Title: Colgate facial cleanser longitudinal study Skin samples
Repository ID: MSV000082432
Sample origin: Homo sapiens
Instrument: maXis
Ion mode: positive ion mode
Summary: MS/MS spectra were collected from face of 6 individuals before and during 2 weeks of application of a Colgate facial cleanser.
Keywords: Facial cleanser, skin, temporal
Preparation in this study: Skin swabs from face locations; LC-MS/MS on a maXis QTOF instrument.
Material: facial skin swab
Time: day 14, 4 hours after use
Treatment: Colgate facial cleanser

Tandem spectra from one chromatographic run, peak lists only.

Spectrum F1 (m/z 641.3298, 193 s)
# major, above 15% of base peak
95.0479, 125.0955, 145.0994, 153.0894, 164.9287, 183.1178, 195.1051, 219.1391, 247.1339, 283.1496, 295.0851, 313.0915, 321.1500, 343.1185, 354.2155, 385.1179, 391.1975, 393.2556, 394.1649, 438.2823, 515.2451, 639.2695

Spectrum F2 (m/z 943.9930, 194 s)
# major, above 15% of base peak
943.9988
# minor, below 15%
179.0988, 193.1247, 215.0645, 234.1171, 235.1026, 237.1036, 251.1328, 273.1488, 292.1783, 315.1890, 372.9382, 417.2606, 545.9651, 683.2297, 723.1352, 742.2452, 815.4546, 824.2258, 849.5259, 871.0099, 902.0139

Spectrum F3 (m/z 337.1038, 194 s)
# major, above 15% of base peak
131.0742, 145.0963, 173.0815, 218.1008, 249.1373, 285.0198, 311.1872, 318.1789, 335.1881, 337.1079
# minor, below 15%
301.1574, 335.2261

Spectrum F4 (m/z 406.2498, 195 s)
# major, above 15% of base peak
87.0444, 89.0610, 133.0871, 134.0898, 177.1104, 195.1260, 221.1391
# minor, below 15%
90.0633, 107.0663, 161.0461, 175.0931, 178.1140, 188.0738, 222.1354, 235.1105, 243.1491, 283.1634, 283.1867, 325.1909, 327.1956, 348.1899, 353.2098

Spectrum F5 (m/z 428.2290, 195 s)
# major, above 15% of base peak
89.0546, 90.0635, 133.0869, 163.0790, 165.0979, 195.0846, 199.0984, 323.0930, 356.1683, 417.2363, 428.2227
# minor, below 15%
177.1114, 181.0335, 183.1058, 185.1195, 195.1141, 261.1313, 263.0894, 307.0893, 358.2415, 419.0616

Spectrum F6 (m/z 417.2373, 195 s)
# major, above 15% of base peak
89.0599, 133.0835, 134.0904, 135.0697, 175.0962, 177.1137, 188.1069, 191.0888, 221.1427, 233.0814, 261.1372, 265.1750, 351.1874, 414.6855
# minor, below 15%
103.0415, 107.0729, 115.0715, 195.1196, 223.1431, 243.1538, 298.1618, 305.1669

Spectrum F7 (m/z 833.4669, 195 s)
# major, above 15% of base peak
121.0999, 833.4685
# minor, below 15%
101.0589, 115.0742, 169.0701, 171.1093, 181.0556, 197.1071, 212.9227, 234.0975, 251.1597, 279.1417, 287.2310, 386.0263, 439.2151, 469.2039, 486.0884, 596.1675, 829.5201, 830.5026, 831.2324, 831.4136

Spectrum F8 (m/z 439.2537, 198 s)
# major, above 15% of base peak
89.0609, 103.0770, 131.0735, 133.0878, 177.1121, 232.1287, 389.1984
# minor, below 15%
104.0444, 144.0773, 166.0949, 191.1006, 207.0805, 215.1416, 221.1456, 249.1181, 261.1319, 283.1807, 295.1829, 309.2030, 388.2589, 395.2281, 437.2534

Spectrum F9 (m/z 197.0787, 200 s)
# major, above 15% of base peak
169.1174, 197.0779
# minor, below 15%
193.0027

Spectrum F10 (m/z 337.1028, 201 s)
# major, above 15% of base peak
87.0480, 217.0831, 331.2075, 335.1308, 335.1820, 335.2135, 337.1074
# minor, below 15%
109.0989, 141.0022, 151.0738, 231.0626, 232.1333, 251.1234, 280.1111, 293.2346, 295.1541, 319.1736, 327.1780, 334.9770

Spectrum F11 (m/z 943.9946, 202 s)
# major, above 15% of base peak
943.9836
# minor, below 15%
173.0965, 173.1360, 193.1009, 283.1659, 297.1857, 309.1156, 315.1602, 317.2127, 347.1833, 362.2268, 374.1376, 409.1113, 412.2646, 481.4889, 549.1823, 554.2770, 581.2957, 605.2086, 614.2265, 657.9730, 923.4619

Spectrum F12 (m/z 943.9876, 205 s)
# major, above 15% of base peak
943.9865
# minor, below 15%
93.0700, 141.0510, 141.0893, 153.0886, 162.0999, 203.1074, 209.0732, 248.9898, 249.1460, 265.1037, 281.1419, 307.0709, 398.1380, 433.9241, 481.3091, 501.2478, 532.2855, 568.3328, 647.3830, 658.0144, 724.4100

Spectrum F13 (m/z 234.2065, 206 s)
# major, above 15% of base peak
234.2034
# minor, below 15%
91.0749, 116.0684, 165.9802, 186.1826, 216.1877, 217.1334, 228.9642

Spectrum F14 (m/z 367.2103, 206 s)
# major, above 15% of base peak
248.9712, 251.1239, 265.1295, 269.0890, 278.1631, 293.1046, 331.1512, 357.2544, 360.2452, 365.1257, 365.2063, 367.2050
# minor, below 15%
169.0768, 183.0375, 219.0922, 293.1352, 317.1364, 362.2285, 364.1909

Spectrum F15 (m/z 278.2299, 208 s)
# major, above 15% of base peak
149.0245, 186.1886, 187.1896, 191.0807, 200.1424, 230.1959, 231.2073, 233.1532, 235.0869

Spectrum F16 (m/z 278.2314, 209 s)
# major, above 15% of base peak
278.2310
# minor, below 15%
149.0936, 150.0486, 186.2022, 208.0244, 217.1067, 227.1870, 237.0651, 259.1436, 276.1790

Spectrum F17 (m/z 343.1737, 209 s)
# major, above 15% of base peak
343.1692
# minor, below 15%
77.0113, 111.0434, 115.0815, 133.0907, 160.1289, 163.0762, 181.0401, 181.0810, 182.0453, 193.9910, 230.8396, 251.1142, 281.2028, 318.8865, 341.2618

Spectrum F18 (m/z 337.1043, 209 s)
# major, above 15% of base peak
303.1639, 331.2160, 333.1946, 335.1901, 337.1086
# minor, below 15%
101.0692, 102.0376, 154.1128, 201.1289, 210.1313, 217.0867, 222.0653, 240.1598, 247.0695, 259.1058, 295.1164, 311.1855, 335.1542

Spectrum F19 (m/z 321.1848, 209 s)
# major, above 15% of base peak
102.0835, 123.0792, 127.0664, 159.1045, 166.0920, 189.0448, 205.0839, 215.1261, 215.1527, 216.1233, 242.2176, 255.0511, 260.0846, 263.1911, 277.0509, 285.2431, 294.9497, 297.0688, 299.1839, 301.1201, 303.1671, 303.1894

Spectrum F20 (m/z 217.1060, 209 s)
# major, above 15% of base peak
121.0827, 137.1374, 193.0225, 217.1027
# minor, below 15%
120.0800, 195.0128

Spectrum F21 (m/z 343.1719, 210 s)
# major, above 15% of base peak
175.1179, 343.1711
# minor, below 15%
103.0458, 105.0650, 137.0471, 157.1386, 160.1413, 164.0489, 178.1535, 185.1210, 201.1241, 225.0737, 281.1476, 283.1970, 284.2809, 291.1515, 308.1919, 327.1359, 339.3376, 341.2034

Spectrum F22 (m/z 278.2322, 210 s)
# major, above 15% of base peak
278.2354
# minor, below 15%
100.0756, 149.0240, 149.1064, 166.0927, 186.1901, 196.9490, 198.1959, 219.0511, 239.0837, 243.2207, 254.0986, 260.2184, 261.1507

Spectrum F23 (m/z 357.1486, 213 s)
# major, above 15% of base peak
117.0564, 195.2086, 216.1198, 250.1527, 357.1500
# minor, below 15%
84.0770, 127.0779, 137.0655, 160.1325, 219.2008, 227.0397, 245.1490, 304.1572, 321.0955, 331.2157, 341.2189, 355.1549, 355.2029

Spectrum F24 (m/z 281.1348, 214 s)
# major, above 15% of base peak
97.0990, 163.1436, 209.1187, 247.2387, 263.2330, 281.1348
# minor, below 15%
223.1317, 241.0627, 279.1162, 279.2184

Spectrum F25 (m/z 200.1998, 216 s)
# major, above 15% of base peak
176.9731, 200.2017

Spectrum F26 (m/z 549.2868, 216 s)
# major, above 15% of base peak
115.9583, 177.0849, 177.1165, 193.0619, 195.1244, 203.1022, 232.1050, 247.9795, 263.1627, 279.1483, 285.1338, 313.1934, 319.1464, 321.2387, 327.1631, 340.1154, 367.1682, 444.2628, 462.9796, 509.1664, 510.3697, 549.2870

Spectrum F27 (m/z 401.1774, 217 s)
# major, above 15% of base peak
401.1754
# minor, below 15%
111.0417, 133.0913, 149.0566, 167.0626, 183.0993, 217.0822, 219.1057, 253.1042, 259.1479, 269.0992, 277.0887, 277.1811, 315.0797, 316.0956, 323.1243, 357.1403, 365.2384, 367.2136, 382.2582, 383.1703, 384.1880

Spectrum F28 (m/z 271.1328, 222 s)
# major, above 15% of base peak
99.1158, 113.0881, 151.1419, 153.1315, 157.1850, 195.0653, 207.1383, 212.2078, 229.2144, 246.9588, 271.1300
# minor, below 15%
226.2130, 230.1408, 247.2193, 269.2160

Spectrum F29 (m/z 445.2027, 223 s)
# major, above 15% of base peak
89.0625, 103.0417, 118.0947, 133.0851, 134.0869, 143.1088, 177.1117, 184.0796, 191.1126, 226.0003, 263.1255, 275.1060, 283.1764, 288.1000, 301.1502, 303.1287, 383.0744, 387.1956, 405.1889, 421.2200, 427.1924, 443.2832

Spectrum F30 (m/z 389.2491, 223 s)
# major, above 15% of base peak
389.2434
# minor, below 15%
110.0648, 149.0279, 167.0337, 167.0674, 181.0611, 189.0853, 195.0589, 247.1360, 279.1590, 291.1886, 301.2148, 303.1813, 330.1823, 339.1303, 355.1647, 387.3329

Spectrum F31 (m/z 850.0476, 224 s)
# major, above 15% of base peak
808.0046, 809.0050, 850.0559
# minor, below 15%
105.0663, 121.0968, 173.1396, 221.1071, 248.9154, 259.0911, 273.1515, 327.9886, 331.1842, 366.7280, 451.9486, 473.2754, 563.9727, 675.9620, 675.9947, 695.9825, 810.0021

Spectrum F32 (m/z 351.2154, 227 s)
# major, above 15% of base peak
99.0471, 139.0704, 141.0921, 175.1127, 190.9483, 203.1044, 213.1529, 223.0894, 234.0475, 276.1502, 317.2018, 333.2151, 349.1841
# minor, below 15%
348.9771

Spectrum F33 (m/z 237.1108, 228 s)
# major, above 15% of base peak
85.1044, 95.0890, 130.0636, 133.0897, 171.0383, 237.1117
# minor, below 15%
123.1223, 137.1317

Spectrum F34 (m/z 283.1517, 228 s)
# major, above 15% of base peak
283.1523
# minor, below 15%
121.1049, 139.0764, 163.0799, 180.1775, 195.1802, 208.2081, 213.1853, 225.2203, 243.2280, 244.2372, 247.2419, 267.1559, 277.9612

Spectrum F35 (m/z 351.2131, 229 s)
# major, above 15% of base peak
349.1832, 351.2082
# minor, below 15%
107.0888, 149.0692, 153.0977, 205.1215, 211.0876, 212.1530, 227.1755, 250.9485, 303.2551, 325.1648, 349.2185

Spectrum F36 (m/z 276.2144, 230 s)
# major, above 15% of base peak
276.2183
# minor, below 15%
87.0444, 125.1308, 157.0481, 161.1070, 190.1828, 219.0897, 234.2041, 251.0776, 259.1779

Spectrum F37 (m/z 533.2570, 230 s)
# major, above 15% of base peak
89.0624, 117.0904, 120.0914, 133.0809, 159.1078, 177.1131, 219.1207, 220.1318, 239.1424, 345.1519, 371.2338, 533.2574
# minor, below 15%
87.0408, 117.0705, 131.0665, 175.0920, 235.1257, 265.1672, 276.1089, 307.0958, 391.2195, 415.2535

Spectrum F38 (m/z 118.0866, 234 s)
# major, above 15% of base peak
118.0867
# minor, below 15%
89.0537

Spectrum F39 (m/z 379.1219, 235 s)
# major, above 15% of base peak
230.1392, 379.1194
# minor, below 15%
205.0346, 255.0598, 255.1915, 275.2400, 311.1886, 338.1971, 354.1746, 362.1940, 377.2177

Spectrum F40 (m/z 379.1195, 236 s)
# major, above 15% of base peak
175.0951, 175.1404, 222.0876, 283.1759, 293.1694, 297.1396, 315.1946, 333.1857, 337.1373, 343.2313, 357.1954, 361.1976, 377.1988

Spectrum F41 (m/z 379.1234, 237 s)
# major, above 15% of base peak
81.0716, 159.1202, 179.0734, 185.0903, 227.1662, 237.1065, 250.1584, 297.1448, 319.1999, 319.2834, 320.2554, 320.2864, 343.2034, 379.1228
# minor, below 15%
193.0498, 279.1948, 341.1620, 377.1588, 377.2258

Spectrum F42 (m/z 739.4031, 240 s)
# major, above 15% of base peak
739.4029
# minor, below 15%
111.0434, 129.0775, 131.0923, 135.0780, 149.0941, 173.0897, 177.0885, 193.1046, 193.1241, 215.1448, 216.1289, 315.1914, 315.2612, 337.2495, 341.2046, 358.2594, 401.2849, 419.3091, 539.0019, 736.4582, 737.3638

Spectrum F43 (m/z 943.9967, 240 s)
# major, above 15% of base peak
193.1233, 337.2487, 414.2250, 943.9905
# minor, below 15%
81.0316, 95.0843, 113.0770, 135.0744, 163.0698, 167.1046, 180.0870, 189.1250, 194.0867, 199.1142, 201.0918, 227.1332, 255.1630, 291.1969, 303.1805, 318.1812, 359.2331, 648.4395

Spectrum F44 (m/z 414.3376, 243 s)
# major, above 15% of base peak
189.1098, 414.3352
# minor, below 15%
159.1474, 175.0398, 209.1219, 212.9474, 215.1201, 219.1104, 227.1226, 263.1085, 303.1942, 314.1136, 352.1529, 379.2453, 412.1740

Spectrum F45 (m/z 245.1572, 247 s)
# major, above 15% of base peak
117.0535, 135.1144, 203.0992, 205.0349, 227.0740, 228.2258, 245.1593
# minor, below 15%
227.1942

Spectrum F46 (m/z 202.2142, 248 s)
# major, above 15% of base peak
202.2139
# minor, below 15%
184.2032

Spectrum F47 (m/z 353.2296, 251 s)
# major, above 15% of base peak
353.2249
# minor, below 15%
93.0679, 107.0866, 123.0787, 125.0936, 133.0971, 177.1308, 191.0998, 195.1376, 233.1141, 335.2046, 351.1774, 351.2043

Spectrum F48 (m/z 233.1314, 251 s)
# major, above 15% of base peak
233.1286
# minor, below 15%
105.0683, 117.0703, 160.9946, 173.0977, 191.0825, 202.0784, 203.0833, 205.1086, 217.1993, 218.1111

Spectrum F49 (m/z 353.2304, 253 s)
# major, above 15% of base peak
133.1021, 169.0746, 173.1307, 195.1223, 225.0742, 306.0907, 308.0906, 311.1284, 351.2184, 353.2262
# minor, below 15%
235.0975

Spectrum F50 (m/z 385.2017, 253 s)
# major, above 15% of base peak
105.0668, 109.1038, 121.0600, 165.0490, 180.1181, 189.0377, 203.0483, 219.1042, 244.1904, 247.0733, 261.2178, 274.0448, 303.1914, 305.1352, 313.1574, 314.1812, 319.2351, 322.1047, 322.2343, 341.1532, 367.1044, 368.2852

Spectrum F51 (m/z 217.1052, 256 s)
# major, above 15% of base peak
216.0444, 216.1260, 217.1061, 217.2353
# minor, below 15%
217.1461

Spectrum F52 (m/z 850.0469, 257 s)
# major, above 15% of base peak
808.0038, 850.0530
# minor, below 15%
91.0560, 149.0969, 179.1037, 195.1037, 293.1844, 317.1729, 359.9425, 451.9521, 452.9626, 543.9683, 563.9650, 655.9811, 675.9700, 675.9999, 809.0021

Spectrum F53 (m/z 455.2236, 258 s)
# major, above 15% of base peak
211.0954, 239.1271, 455.2292
# minor, below 15%
98.0752, 156.1039, 157.0885, 159.0430, 178.1163, 208.0676, 225.1495, 229.1465, 237.1070, 240.2362, 241.1324, 249.1875, 266.1483, 267.1086, 291.1513, 306.1650, 338.2076, 452.3341, 453.0846

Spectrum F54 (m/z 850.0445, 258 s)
# major, above 15% of base peak
807.9987, 808.9971, 850.0434
# minor, below 15%
93.0694, 245.1508, 245.9258, 246.9223, 279.1682, 299.9276, 329.9696, 347.2227, 359.1859, 523.9492, 655.9703, 675.9626, 693.9768

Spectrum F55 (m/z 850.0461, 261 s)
# major, above 15% of base peak
675.9780, 807.9932, 809.0016, 850.0464
# minor, below 15%
125.0637, 165.9447, 177.9758, 194.1206, 207.0638, 211.0936, 227.1405, 299.9247, 325.1005, 328.9781, 355.1558, 431.9459, 471.7681, 543.9572, 563.9615, 564.9403, 656.9431, 695.9182

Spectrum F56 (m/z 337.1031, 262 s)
# major, above 15% of base peak
277.2122, 321.2006, 335.1795, 337.1004
# minor, below 15%
149.0571, 211.1722, 211.2029, 267.0883, 273.2025, 277.1786, 282.8079, 301.0618, 319.1383, 319.2206, 320.0509, 326.1867, 335.1209, 335.2193

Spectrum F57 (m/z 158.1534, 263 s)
# major, above 15% of base peak
158.1498
# minor, below 15%
99.0796, 102.0919, 117.0723

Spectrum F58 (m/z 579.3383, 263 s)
# major, above 15% of base peak
81.0701, 87.0419, 133.0842, 146.0923, 161.1184, 178.1130, 192.1165, 229.9241, 233.0808, 246.0772, 249.1223, 265.1708, 308.1054, 325.1978, 341.1478, 393.2108, 402.7367, 415.2567, 519.2360, 521.2902, 577.2260, 579.3401

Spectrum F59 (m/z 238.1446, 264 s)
# major, above 15% of base peak
178.1210, 220.1124, 221.1515, 238.1467
# minor, below 15%
179.1069

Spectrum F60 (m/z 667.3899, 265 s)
# major, above 15% of base peak
667.3890
# minor, below 15%
89.0619, 91.0572, 93.0698, 101.0591, 135.0746, 144.0744, 154.0767, 161.1005, 177.1058, 213.1278, 217.1225, 220.1360, 222.1526, 239.1292, 261.1028, 265.1523, 293.1836, 328.2451, 390.2033, 555.2727, 665.3585

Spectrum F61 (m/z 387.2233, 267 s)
# major, above 15% of base peak
141.0861, 178.1107, 191.1356, 236.0650, 262.1589, 278.0664, 281.1053, 289.1617, 311.2813, 313.1851, 319.1967, 323.2184, 324.2124, 340.2594, 349.1069, 364.2608, 369.2063, 369.2400, 385.2244
# minor, below 15%
326.0335

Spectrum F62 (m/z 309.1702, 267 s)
# major, above 15% of base peak
123.0867, 125.0953, 181.0807, 189.1355, 195.0576, 204.0190, 209.0239, 261.2337, 263.1580, 269.2502, 273.1844, 291.1934, 291.2693, 303.1805, 307.1801, 309.1718
# minor, below 15%
307.2607

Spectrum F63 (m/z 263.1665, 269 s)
# major, above 15% of base peak
127.0717, 131.0690, 135.1187, 167.0635, 217.1227, 223.0924, 247.1310, 263.1678
# minor, below 15%
203.1560
